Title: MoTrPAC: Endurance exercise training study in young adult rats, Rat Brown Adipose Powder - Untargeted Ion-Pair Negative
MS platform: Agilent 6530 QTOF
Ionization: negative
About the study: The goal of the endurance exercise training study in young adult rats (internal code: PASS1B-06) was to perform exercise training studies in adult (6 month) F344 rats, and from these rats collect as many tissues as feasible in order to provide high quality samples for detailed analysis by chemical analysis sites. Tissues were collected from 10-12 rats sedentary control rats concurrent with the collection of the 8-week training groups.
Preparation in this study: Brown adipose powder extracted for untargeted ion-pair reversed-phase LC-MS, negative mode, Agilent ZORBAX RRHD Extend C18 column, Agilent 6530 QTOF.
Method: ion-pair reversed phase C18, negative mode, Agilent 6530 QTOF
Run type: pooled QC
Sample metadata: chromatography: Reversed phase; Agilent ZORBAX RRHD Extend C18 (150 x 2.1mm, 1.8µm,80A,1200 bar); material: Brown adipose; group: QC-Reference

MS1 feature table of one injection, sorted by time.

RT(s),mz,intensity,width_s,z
460,428.947,1.9e3,7,-
461,416.982,7.6e3,15,-
461,545.014,5.0e3,36,-
461,408.986,3.7e3,8,-
461,119.948,3.5e3,15,-
461,628.992,3.3e3,12,-
461,662.990,3.3e3,13,-
461,438.969,2.7e3,17,-
461,476.141,2.6e3,23,-
461,385.004,2.5e3,7,-
461,392.140,2.4e3,19,-
461,638.968,2.3e3,42,-
461,218.981,2.3e3,11,-
461,300.983,2.3e3,11,-
461,704.969,2.2e3,10,-
461,475.124,2.1e3,16,-
461,551.028,2.0e3,25,-
461,338.998,1.9e3,11,-
462,546.990,4.4e3,28,-
462,524.973,3.8e3,11,-
462,425.033,2.8e3,15,-
462,600.957,2.8e3,12,-
462,564.981,2.5e3,13,-
462,472.001,2.2e3,16,-
462,349.049,2.2e3,12,-
462,554.149,2.1e3,13,-
462,682.951,2.0e3,28,-
462,592.949,1.9e3,11,-
463,347.013,8.0e3,12,-
463,469.029,6.9e3,15,1
463,131.946,4.6e3,26,-
463,604.973,4.4e3,13,-
463,258.992,4.3e3,16,-
463,536.177,3.7e3,13,-
463,103.041,3.3e3,16,-
463,457.150,3.2e3,14,-
463,576.937,2.4e3,12,-
463,664.957,2.3e3,17,1
463,710.995,2.2e3,11,-
463,686.974,2.1e3,13,-
463,592.941,2.1e3,9,-
464,223.021,6.6e3,15,-
464,299.160,4.7e3,15,-
464,429.016,4.1e3,14,-
464,472.147,4.0e3,13,-
464,345.016,3.8e3,11,-
464,518.952,3.8e3,11,-
464,680.960,3.7e3,15,-
464,261.030,3.6e3,14,-
464,343.033,3.6e3,12,-
464,358.957,3.2e3,12,-
464,669.004,3.2e3,14,-
464,436.950,2.9e3,15,-
464,374.929,2.8e3,12,-
464,476.960,2.8e3,24,-
464,496.163,2.4e3,11,-
464,472.006,2.3e3,17,-
464,490.157,2.2e3,25,-
464,352.951,2.2e3,20,-
464,202.989,2.0e3,17,-
465,382.987,3.9e3,11,-
465,319.955,3.2e3,24,-
465,263.015,2.6e3,10,-
465,513.990,2.4e3,8,-
465,621.000,1.9e3,12,-
465,378.982,1.9e3,12,-
466,425.973,6.9e3,17,-
466,215.923,4.4e3,15,-
466,188.018,2.8e3,21,-
466,513.996,2.0e3,8,-
466,601.937,1.9e3,13,-
466,307.998,1.9e3,14,-
466,179.964,1.9e3,12,-
467,507.976,4.5e3,16,-
467,390.002,4.3e3,18,-
467,237.952,4.2e3,19,-
467,483.964,3.9e3,23,-
467,501.959,3.2e3,16,-
467,525.952,2.6e3,15,-
467,443.947,2.4e3,10,-
467,519.933,2.2e3,17,-
468,383.984,6.1e3,23,-
468,401.958,3.3e3,9,-
468,589.978,3.0e3,15,-
468,510.945,2.9e3,21,-
468,375.146,2.1e3,18,-
468,225.995,2.1e3,17,-
468,583.959,2.1e3,19,-
469,301.982,5.2e3,30,-
469,343.971,5.0e3,19,-
469,465.987,4.6e3,12,-
469,428.946,2.3e3,18,-
474,222.952,5.5e3,32,-
474,503.001,2.1e3,8,-
474,240.925,2.0e3,34,-
475,345.010,7.5e3,6,-
475,492.984,4.3e3,7,-
475,669.045,3.2e3,6,1
475,420.998,3.0e3,7,-
475,422.953,2.9e3,6,-
